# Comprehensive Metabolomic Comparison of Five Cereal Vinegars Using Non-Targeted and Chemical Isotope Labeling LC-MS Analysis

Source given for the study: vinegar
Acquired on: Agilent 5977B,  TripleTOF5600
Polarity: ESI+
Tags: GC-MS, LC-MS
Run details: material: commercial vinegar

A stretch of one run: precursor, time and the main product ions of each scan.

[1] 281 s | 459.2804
70.0680|0.06; 72.0823|0.20; 86.0971|0.26; 130.0525|0.06; 144.0983|0.06
148.0591|0.17; 171.1518|0.11; 185.1612|0.37; 199.1407|0.06; 209.0918|0.06
213.1598|0.62; 214.0718|0.06; 229.1565|0.21; 247.1297|1.00; 261.0520|0.06
263.0823|0.06; 323.0924|0.07; 441.1346|0.14; 441.1486|0.18; 441.1710|0.06
441.2264|0.16; 459.2826|0.22

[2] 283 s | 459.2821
70.0679|0.14; 72.0831|0.62; 86.0979|0.39; 144.0798|0.92; 148.0643|0.36
171.0935|0.17; 185.1637|1.00; 213.1630|0.65; 217.0963|0.64; 229.1574|0.37
230.1201|0.26; 247.1288|0.89; 251.0459|0.12; 263.0605|0.23; 281.0884|0.13
312.2234|0.27; 335.0941|0.42; 423.2524|0.16; 441.1260|0.12; 441.1528|0.40
441.1696|0.14; 441.2513|0.12

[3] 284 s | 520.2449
70.0680|0.14; 86.0986|0.16; 120.0824|0.08; 131.1176|0.05; 166.0886|0.05
208.0963|0.07; 225.1149|0.05; 227.1019|0.09; 242.1476|0.13; 244.1246|0.04
276.1333|0.08; 279.1338|1.00; 405.1724|0.06; 520.2485|0.09

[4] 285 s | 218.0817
77.0410|0.05; 116.0594|0.07; 118.0713|0.04; 128.0562|0.13; 129.0537|0.08
131.0689|0.04; 143.0715|0.11; 144.0789|0.56; 145.0844|1.00

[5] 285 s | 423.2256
70.0669|0.29; 86.0991|0.25; 116.0700|0.14; 131.1170|0.27; 136.0760|0.09
144.0790|0.23; 156.0761|0.09; 183.1477|0.15; 188.1007|0.11; 213.1225|1.00
225.1231|0.13; 235.1191|0.23; 242.1491|0.22; 246.1178|0.12; 253.1098|0.11
253.1374|0.07; 261.1232|0.14; 292.1267|0.27; 293.1062|0.13; 310.1660|0.11
405.1502|0.08; 423.2261|0.49

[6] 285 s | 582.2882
70.0682|0.09; 144.0800|0.04; 147.0764|0.17; 185.1287|0.06; 197.1234|0.07
217.0998|0.06; 225.1234|0.04; 227.1025|0.10; 244.1293|1.00; 324.1182|0.11
339.1702|0.06; 340.1743|0.04; 358.1755|0.05; 369.1475|0.05; 565.2497|0.07
565.2738|0.09; 582.2960|0.05

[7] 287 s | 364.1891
74.0621|0.07; 84.0445|0.04; 86.0978|0.18; 101.0731|0.10; 136.1089|0.04
142.1215|0.11; 150.0603|0.06; 187.1434|1.00; 215.1403|0.11

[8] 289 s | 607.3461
144.0798|0.81; 149.0271|0.06; 173.0963|0.12; 198.1201|0.07; 205.0837|0.05
213.1168|0.05; 217.0968|1.00; 218.0990|0.09; 244.1320|0.04; 288.1949|0.06
320.1636|0.20; 373.1525|0.05; 391.0829|0.05; 391.1279|0.11; 477.1518|0.06
589.2574|0.04

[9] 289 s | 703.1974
144.0805|0.62; 187.0650|0.06; 217.0996|0.14; 273.0323|0.05; 300.0362|0.05
306.1504|0.05; 320.1711|0.05; 344.0333|0.25; 366.1681|0.07; 376.1222|0.06
384.1863|0.07; 443.1190|0.06; 469.2250|0.09; 486.1034|0.05; 486.1906|0.17
487.1079|1.00; 487.1508|0.11; 487.2062|0.08; 487.2349|0.13; 649.3210|0.11
667.3276|0.13; 703.1976|0.15

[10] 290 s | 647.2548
70.0680|0.14; 116.0654|0.14; 144.0814|0.92; 215.1375|0.19; 217.0979|1.00
218.1014|0.19; 226.1165|0.06; 233.1479|0.19; 233.1640|0.13; 296.1112|0.22
320.1635|0.23; 413.2022|0.82; 431.1707|0.26; 431.2337|0.44; 431.2542|0.18
431.2923|0.35

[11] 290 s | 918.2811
144.0788|0.05; 145.0939|0.09; 216.0867|0.14; 272.0190|0.05; 299.0398|0.08
343.0299|0.09; 343.0446|0.06; 384.0680|0.06; 398.0999|0.06; 442.1132|0.28
486.0787|0.05; 486.1045|0.08; 488.1136|0.15; 552.1987|0.07; 612.1582|0.11
658.1290|0.10; 658.2067|0.11; 702.1227|0.08; 702.1637|0.25; 702.1873|1.00
702.3068|0.06; 918.2706|0.06

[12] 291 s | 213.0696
72.0808|0.04; 110.0722|0.09; 113.0364|0.15; 115.0519|0.07; 121.0762|0.05
140.0479|0.54; 167.0597|1.00; 169.0784|0.11; 195.0508|0.07; 195.0871|0.12
195.0985|0.04

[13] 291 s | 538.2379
140.0723|0.07; 144.0796|1.00; 144.1015|0.09; 171.0887|0.12; 173.1056|0.07
190.1029|0.09; 217.0948|0.85; 218.0963|0.08; 296.1102|0.06; 322.1587|0.06
327.9539|0.05; 400.0638|0.04; 407.1560|0.06; 494.2180|0.05; 538.2328|0.12

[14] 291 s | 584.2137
70.0719|0.07; 144.0809|0.83; 145.0814|0.04; 217.0964|1.00; 218.0953|0.05
245.1161|0.09; 400.0807|0.07; 441.2082|0.05; 451.2216|0.05; 469.2147|0.13
483.2052|0.08; 566.2488|0.06

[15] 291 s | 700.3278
70.0662|0.07; 183.1484|0.12; 217.0992|0.07; 266.1123|0.21; 351.2007|1.00
379.1951|0.39; 466.2208|0.15; 484.2111|0.05; 484.2423|0.52

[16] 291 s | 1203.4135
144.0783|0.04; 177.0537|0.05; 217.0977|0.28; 309.0935|0.17; 441.1417|0.05
441.1529|0.06; 555.1329|0.01; 1203.4280|1.00

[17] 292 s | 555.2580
144.0819|0.85; 209.0898|0.16; 210.0974|0.16; 216.0884|0.69; 217.0953|1.00
218.1003|0.11; 240.0873|0.29; 244.0813|0.06; 300.0941|0.08; 300.1116|0.27
321.1780|0.07; 338.1730|0.11; 339.1573|0.09; 339.1825|0.17; 345.2203|0.06
353.0558|0.08; 361.1201|0.14; 393.1457|0.82; 393.1832|0.10; 471.1920|0.10
471.2094|0.07; 537.1813|0.07

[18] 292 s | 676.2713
86.0995|0.07; 145.0838|0.08; 217.0960|0.44; 218.0992|0.05; 229.1559|0.09
258.1074|0.10; 275.1309|0.16; 290.0999|0.05; 314.1618|1.00; 344.1380|0.35
345.1416|0.06; 357.2091|0.09; 432.2026|0.07; 460.2354|0.40; 676.2807|0.73

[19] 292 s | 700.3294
144.0829|0.10; 183.1507|0.15; 217.0912|0.13; 238.1124|0.04; 266.1158|0.27
351.2039|0.87; 379.1943|0.47; 466.2335|0.24; 484.2408|1.00; 654.2388|0.05
682.3030|0.04

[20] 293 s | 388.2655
72.0820|0.23; 73.0481|0.38; 86.0979|0.47; 87.0995|0.14; 132.0592|0.13
132.0676|0.32; 144.0795|0.57; 176.1118|0.13; 185.1666|0.37; 186.1662|0.31
213.1578|0.24; 214.1657|0.35; 217.0979|0.31; 227.1446|0.15; 245.1554|0.50
248.9866|0.31; 250.9642|0.44; 266.9993|0.95; 281.0471|0.22; 281.0580|0.16
317.1844|0.15; 355.0733|1.00

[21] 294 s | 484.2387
70.0665|0.30; 86.0986|0.07; 144.0796|0.13; 145.0827|0.09; 170.0454|0.09
183.0775|0.25; 183.1513|0.20; 183.1609|0.07; 190.0924|0.05; 192.0744|0.10
211.1445|0.08; 228.0698|0.10; 238.1222|0.44; 254.0424|0.11; 266.1068|0.27
266.1188|0.34; 287.1079|0.09; 319.1138|0.09; 338.0985|0.13; 351.2029|1.00
353.1885|0.13; 379.2075|0.07

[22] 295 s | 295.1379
59.0510|0.17; 85.0645|0.10; 110.0606|0.35; 121.0717|0.12; 127.0363|0.38
144.0776|1.00; 150.9912|0.41; 160.0361|0.14; 160.0566|0.28; 171.0148|0.29
175.9947|0.59; 185.1258|0.15; 186.0861|0.76; 199.0220|0.63; 199.0368|0.31
201.0297|0.47; 207.0378|0.32; 223.1331|0.33; 223.1553|0.50; 249.1626|0.88
278.1272|0.37; 295.1415|0.76

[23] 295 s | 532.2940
70.0670|0.27; 72.0849|0.09; 74.0621|0.05; 86.0995|0.18; 130.0874|0.13
140.0750|0.05; 141.0647|0.07; 144.0791|0.16; 157.0933|0.05; 175.1066|0.17
185.0933|0.30; 187.1059|0.12; 217.1160|1.00; 229.0731|0.18; 229.1538|0.31
239.0808|0.07; 298.1635|0.15; 303.0506|0.08; 304.1215|0.05; 330.2117|0.05
344.1383|0.08; 532.3016|0.12

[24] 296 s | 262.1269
84.0470|0.25; 91.0561|0.38; 115.0510|0.19; 129.0682|0.32; 131.0702|0.25
144.0767|0.43; 145.0829|0.66; 155.0615|0.28; 155.0688|0.24; 156.0784|0.45
157.0835|0.52; 168.0784|0.22; 169.0820|0.25; 170.0927|0.26; 170.1002|0.24
171.0996|1.00; 184.0735|0.56; 185.0797|0.83; 216.1165|0.21; 244.0929|0.37
244.1078|0.19; 245.1043|0.28

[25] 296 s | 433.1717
70.0672|0.11; 130.0830|0.06; 144.0813|1.00; 154.0615|0.12; 156.0637|0.09
170.0574|0.09; 171.0918|0.42; 176.0920|0.06; 182.0543|0.21; 187.1060|0.31
216.0428|0.14; 217.0915|0.08; 226.0368|0.05; 227.0625|0.15; 235.0932|0.08
251.0860|0.15; 269.0935|0.09; 286.1200|0.15; 415.2300|0.14; 416.1493|0.09
433.1660|0.25

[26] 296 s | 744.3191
70.0680|0.10; 147.0764|0.07; 213.1208|0.08; 233.1284|0.44; 240.0998|0.12
244.1293|0.54; 245.1126|1.00; 261.1198|0.15; 337.1491|0.24; 338.1381|0.07
408.1673|0.04; 472.2155|0.19; 500.2150|0.18; 504.2503|0.29; 505.2203|0.29
505.2436|0.14; 516.1971|0.05; 654.1816|0.06; 726.2538|0.04; 744.3121|0.79

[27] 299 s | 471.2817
70.0687|0.13; 86.0962|0.10; 199.1834|0.12; 239.1771|0.07; 245.1140|1.00

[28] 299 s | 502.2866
86.0980|0.30; 116.0686|0.21; 130.0861|0.24; 141.0713|0.14; 157.1011|0.12
175.1073|0.28; 185.0894|0.35; 187.1071|0.25; 187.1465|0.19; 199.1434|0.07
203.1009|0.33; 229.1611|0.07; 254.1532|0.09; 270.1860|0.09; 279.1353|0.12
286.1727|0.11; 298.1767|0.47; 316.1885|0.53; 369.2077|0.29; 387.2220|1.00
484.2398|0.07; 502.2878|0.18

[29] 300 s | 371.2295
70.0666|0.41; 72.0829|0.09; 73.0488|0.35; 86.0969|0.05; 129.1023|0.13
178.9610|0.05; 205.0181|0.04; 207.0305|0.05; 215.1393|1.00; 222.9332|0.06
248.9847|0.17; 249.0018|0.06; 250.9666|0.48; 252.9469|0.04; 265.0188|0.16
266.9989|0.98; 268.9742|0.04; 281.0482|0.25; 355.0569|0.07; 355.0712|0.32

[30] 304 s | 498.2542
70.0666|0.27; 84.0439|0.15; 115.0874|0.11; 138.0489|0.07; 144.1007|0.27
167.0832|0.09; 181.0914|0.17; 198.0982|0.11; 198.1234|0.17; 209.0932|0.09
212.1008|0.17; 213.1244|0.09; 226.1176|0.45; 230.1398|0.08; 241.0795|0.10
255.1313|0.39; 273.1414|0.19; 355.1567|0.87; 414.2071|0.10; 480.0969|0.07
480.2371|0.08; 498.2567|1.00

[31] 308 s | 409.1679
72.0836|0.20; 103.0503|0.10; 120.0784|0.40; 170.0491|0.06; 177.1006|0.27
188.0762|0.06; 196.1267|0.06; 205.0976|0.44; 205.1186|0.06; 244.1370|0.09
252.0961|0.09; 259.1513|0.18; 276.1599|0.11; 296.0845|1.00; 304.1516|0.06
304.1806|0.13; 325.1702|0.10; 363.0848|0.06; 363.1588|0.08; 391.1684|0.07
391.2033|0.15; 409.1636|0.93

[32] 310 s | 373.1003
70.0692|0.18; 73.0507|0.46; 75.0459|0.10; 84.0777|0.11; 129.1058|0.13
130.0529|0.17; 147.0601|0.09; 168.0838|0.13; 186.0931|0.10; 197.1537|0.10
226.1183|0.20; 250.9758|0.42; 251.0024|0.26; 252.9616|0.34; 267.0301|0.11
268.0034|0.25; 268.9969|1.00; 327.1721|0.12; 327.1991|0.12; 344.0951|0.13
356.0920|0.10; 357.0687|0.34

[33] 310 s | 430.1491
186.0902|0.06; 187.0954|0.06; 216.0965|0.07; 232.0984|0.52; 244.0971|1.00
412.1330|0.13; 430.1474|0.23

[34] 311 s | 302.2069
69.0714|0.11; 86.0980|1.00; 91.0527|0.06; 129.0685|0.04; 148.0741|0.11
157.1314|0.93; 168.0811|0.07; 183.1141|0.05; 185.1285|0.13; 202.0876|0.10
284.0850|0.06

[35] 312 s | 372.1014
73.0477|0.32; 74.0490|0.09; 150.0468|0.06; 151.1256|0.10; 164.1367|0.08
180.0043|0.08; 191.0219|0.09; 191.1214|0.06; 207.0471|0.08; 243.0732|0.07
249.9889|0.13; 250.9686|0.17; 251.9717|0.10; 265.0251|0.11; 266.9966|0.33
267.9982|1.00; 281.0381|0.10; 282.0641|0.14; 326.1725|0.08; 344.2053|0.10
356.0601|0.12; 356.0753|0.26

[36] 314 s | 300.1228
91.0546|0.12; 115.0542|0.10; 152.0629|0.10; 162.0556|0.47; 163.0624|0.25
165.0706|0.29; 166.0760|0.10; 167.0848|0.16; 176.0658|0.09; 181.1063|0.09
189.0667|0.29; 190.0793|0.22; 191.0853|0.68; 201.0722|0.10; 208.0598|0.15
219.0816|0.46; 223.0777|0.09; 237.0903|1.00; 247.0770|0.11; 254.1165|0.53
283.0896|0.09; 300.1193|0.70

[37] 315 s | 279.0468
65.0405|0.04; 84.0451|0.07; 93.0339|0.05; 121.0286|0.08; 149.0244|1.00
201.0462|0.12; 231.0459|0.07

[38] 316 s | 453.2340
70.0712|0.26; 71.0641|0.17; 86.0986|1.00; 91.0521|0.05; 120.0861|0.06
131.0768|0.18; 154.9814|0.19; 165.0604|0.27; 166.0618|0.20; 176.0996|0.14
202.1006|0.15; 226.1567|0.23; 235.0652|0.24; 254.1492|0.25; 261.1271|0.33
291.1151|0.09; 295.1514|0.09; 295.1654|0.27; 435.1253|0.43

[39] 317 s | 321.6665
70.0669|0.23; 77.0407|0.16; 83.0589|0.08; 84.0432|0.06; 86.0979|0.16
91.0561|0.06; 103.0506|0.10; 103.0597|0.05; 109.0259|0.04; 110.0716|0.41
120.0812|1.00; 156.0751|0.69; 161.0795|0.11; 181.0964|0.07; 205.0616|0.04
209.0575|0.10; 215.1354|0.04; 235.1178|0.37; 236.1267|0.05; 244.1017|0.05
253.1315|0.31; 293.0882|0.05

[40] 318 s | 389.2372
69.0744|0.11; 73.0475|0.19; 84.0434|0.16; 86.0974|1.00; 128.0677|0.67
129.0540|0.31; 143.1154|0.61; 171.1061|0.40; 191.0093|0.21; 212.1237|0.15
216.0926|0.15; 231.1700|0.41; 250.9678|0.30; 251.9615|0.22; 254.1471|0.32
266.9850|0.17; 267.9973|0.78; 282.0524|0.23; 286.0161|0.17; 353.1473|0.38
356.0753|0.61; 371.1436|0.26

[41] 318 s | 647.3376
70.0687|0.05; 72.0829|0.14; 84.0457|0.05; 129.0620|0.20; 132.0986|0.09
144.1026|1.00; 195.0785|0.20; 213.1259|0.09; 233.1326|0.09; 240.0984|0.41
255.1237|0.09; 265.1531|0.29; 355.1232|0.11; 383.1849|0.19; 383.2050|0.55
405.1653|0.12; 405.1845|0.26

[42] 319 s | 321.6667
70.0656|0.28; 77.0413|0.14; 86.1001|0.09; 95.0548|0.07; 103.0529|0.33
110.0726|0.34; 120.0801|1.00; 124.0438|0.06; 156.0770|0.89; 162.1008|0.07
181.0980|0.11; 198.1287|0.06; 199.1092|0.06; 202.0849|0.15; 203.9777|0.06
209.0525|0.20; 218.0741|0.06; 219.1069|0.14; 235.1174|0.17; 253.1293|0.16
303.1437|0.08; 304.1421|0.08

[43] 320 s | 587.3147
86.0986|0.22; 141.1035|0.21; 155.1173|0.31; 183.1077|0.11; 183.1188|0.17
183.1473|0.18; 187.1092|0.18; 200.1411|0.65; 213.1192|0.23; 228.1346|1.00
230.0810|0.12; 247.1053|0.17; 324.2098|0.19; 341.2191|0.76; 342.1794|0.45
343.1544|0.15; 360.1823|0.26; 401.1266|0.13; 455.2526|0.21; 495.2579|0.12
569.2863|0.19; 570.2986|0.13

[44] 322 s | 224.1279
53.0412|0.04; 55.0179|0.05; 67.0535|0.05; 73.0287|0.12; 73.0467|0.05
82.0671|0.05; 103.0530|0.04; 110.0574|0.44; 119.9962|0.14; 163.9666|0.06
163.9752|0.05; 164.9845|0.08; 165.9736|0.12; 176.9739|0.07; 192.0018|1.00
206.1138|0.06; 207.0357|0.09; 208.0305|0.75; 208.0406|0.14; 224.1259|0.63

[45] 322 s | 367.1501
134.0574|0.09; 144.0878|0.04; 162.0548|1.00; 208.0595|0.83; 367.1527|0.11

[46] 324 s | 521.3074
70.0672|0.16; 72.0837|0.07; 120.0800|0.08; 169.1322|0.21; 169.1469|0.03
197.1284|0.43; 226.1173|0.66; 227.1013|0.07; 249.1239|0.11; 268.1998|0.05
277.1193|0.10; 278.1830|0.03; 279.1302|0.12; 280.1327|0.09; 296.1956|0.31
325.1868|0.08; 393.2458|0.03; 406.1514|0.04; 422.2433|0.04; 521.3015|1.00

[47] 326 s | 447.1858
86.0974|0.38; 143.0748|0.23; 144.0790|1.00; 154.0610|0.24; 158.0931|0.52
171.0956|0.70; 182.0578|0.55; 187.1429|0.86; 213.1241|0.24; 215.0868|0.32
215.1452|0.20; 232.1120|0.63; 233.1382|0.25; 233.1553|0.19; 240.0679|0.19
247.0997|0.17; 247.1152|0.47; 249.0936|0.17; 312.1278|0.19; 341.0157|0.38
350.1983|0.69; 429.1927|0.37

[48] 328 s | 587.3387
70.0682|0.07; 86.0990|0.06; 183.1480|0.12; 195.0777|0.02; 211.1449|0.16
213.1233|0.05; 264.1171|0.11; 264.1276|0.04; 357.0540|0.02; 357.1366|0.06
372.1516|0.02; 373.2155|0.04; 399.2297|0.03; 401.1438|0.03; 407.2581|0.06
425.2769|0.13; 474.2512|0.13; 474.2718|0.02; 494.2944|0.04; 569.2546|0.09
569.3138|0.05; 587.3314|1.00

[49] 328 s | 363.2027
55.0572|0.06; 70.0676|0.17; 72.0812|0.34; 84.0478|0.06; 91.0591|0.12
110.0704|0.29; 119.0498|0.12; 126.0552|0.07; 136.0749|0.90; 156.0762|1.00
162.1046|0.10; 166.0462|0.06; 168.0764|0.06; 182.0880|0.06; 211.1453|0.15
235.1157|0.33; 235.1357|0.35; 253.1261|0.39; 263.1389|0.32; 299.1068|0.10
350.1711|0.20; 350.1873|0.75

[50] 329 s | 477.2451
70.0675|0.08; 86.0967|0.02; 110.0715|0.08; 142.0586|0.01; 156.0760|0.19
162.1005|0.03; 166.0608|0.01; 197.1288|0.04; 207.1245|0.04; 231.1233|0.02
234.0875|0.03; 235.1160|0.23; 253.1253|0.23; 254.0907|0.01; 261.1886|0.01
298.1093|0.02; 322.1727|0.05; 334.1615|0.05; 380.1637|0.01; 431.2408|0.01
459.1729|0.02; 477.2399|1.00

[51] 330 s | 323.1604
55.0588|0.06; 56.0537|0.05; 84.0825|0.51; 120.0786|0.10; 130.0868|1.00
149.0450|0.06; 164.0704|0.64; 323.1583|0.09

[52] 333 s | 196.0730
51.9470|0.05; 56.9632|0.16; 70.0695|0.12; 81.0332|0.54; 106.0740|0.14
141.0530|0.17; 166.0591|0.36; 167.0753|1.00; 168.0848|0.27

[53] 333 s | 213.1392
105.0713|0.05; 113.0398|0.07; 140.0499|0.70; 166.0519|0.08; 167.0601|1.00
185.0676|0.09; 195.0547|0.11

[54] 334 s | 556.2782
143.0752|0.06; 146.0611|0.04; 147.0763|0.05; 158.0956|0.46; 168.0783|0.10
188.0716|0.12; 214.0855|0.28; 231.1127|1.00; 244.1276|0.25; 245.1292|0.16
502.2422|0.04; 556.2700|0.09

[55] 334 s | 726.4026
116.0685|0.02; 136.0717|0.11; 156.0767|0.33; 158.1058|0.06; 185.1690|0.12
188.0695|0.09; 200.0954|0.06; 232.1178|0.17; 236.1494|0.14; 253.1301|0.18
265.0046|0.07; 313.1782|0.08; 350.1752|0.32; 351.1795|0.25; 351.2035|0.13
356.1639|0.04; 502.2311|0.05; 502.2501|0.05; 690.2238|0.18; 726.4119|1.00

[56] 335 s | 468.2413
70.0665|0.03; 120.0763|0.02; 204.1148|0.03; 210.0918|0.02; 213.1270|0.09
214.0861|0.01; 226.0750|0.03; 231.1148|0.01; 232.1038|0.02; 238.0751|0.03
238.1074|0.01; 256.0916|0.22; 282.0939|0.02; 325.1598|0.02; 339.2093|0.02
355.1285|0.03; 355.1596|0.09; 422.1457|0.03; 422.1921|0.03; 438.2307|0.02
450.1799|0.03; 468.2386|1.00

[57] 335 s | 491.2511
86.0927|0.06; 116.0717|0.05; 130.0665|0.08; 136.0743|0.08; 143.0751|0.06
154.0577|0.06; 158.0959|0.63; 168.0768|0.18; 177.0478|0.10; 188.0726|0.28
214.0871|0.38; 231.1127|1.00; 231.1364|0.08; 244.0932|0.06; 261.1818|0.07
264.1919|0.06; 407.2472|0.23; 437.2430|0.14; 455.2560|0.09; 477.0911|0.06

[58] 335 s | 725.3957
156.0796|0.11; 195.1140|0.03; 197.1270|0.02; 227.1106|0.05; 234.0817|0.03
235.1550|0.04; 253.1176|0.03; 253.1305|0.05; 258.1096|0.04; 263.1423|0.04
309.1048|0.07; 350.1837|0.54; 355.1479|0.13; 423.2410|0.05; 484.2087|0.03
495.0822|0.03; 501.2318|0.30; 501.2538|0.08; 707.2416|0.05; 725.3917|1.00

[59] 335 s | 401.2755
55.0574|0.05; 72.0829|0.51; 86.0976|0.51; 185.1645|1.00; 189.1237|0.43
213.1580|0.69; 302.2004|0.06; 312.2267|0.15

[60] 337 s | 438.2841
86.0980|0.49; 110.0702|0.08; 160.1312|1.00; 279.0848|0.25

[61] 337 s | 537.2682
70.0693|0.07; 120.0818|0.07; 143.0724|0.10; 147.0655|0.05; 177.0494|0.05
181.0977|0.06; 207.1220|0.06; 209.0983|0.25; 216.0933|0.18; 228.0911|0.04
231.1116|0.16; 273.1191|0.07; 281.0515|0.21; 281.0702|0.04; 282.0585|0.28
326.9678|0.12; 327.9587|0.12; 416.0483|0.19; 447.2115|0.08; 491.1820|0.09
504.0845|0.22; 537.2648|1.00

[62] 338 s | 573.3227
70.0666|0.08; 127.0813|0.08; 145.0272|0.05; 147.0718|0.06; 155.0858|0.08
177.0537|0.09; 205.1131|0.07; 234.0818|0.07; 244.1336|0.12; 309.0821|0.04
341.0976|0.04; 341.1784|0.04; 341.1927|0.04; 358.0373|0.06; 359.1947|1.00
430.1953|0.05; 476.1916|0.05; 567.1636|0.06; 573.3204|0.39

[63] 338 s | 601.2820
102.0558|0.15; 159.0752|0.19; 177.0945|0.09; 201.0892|0.17; 225.1233|0.15
231.1058|0.13; 240.1026|0.09; 258.1119|0.22; 268.1613|0.11; 270.1132|0.61
288.1139|0.21; 296.1682|0.24; 298.1004|0.10; 341.1589|0.13; 348.1462|0.21
377.1628|0.11; 385.2525|0.11; 425.2001|0.14; 482.2063|0.09; 482.2404|0.09
583.2400|0.27; 583.2783|1.00
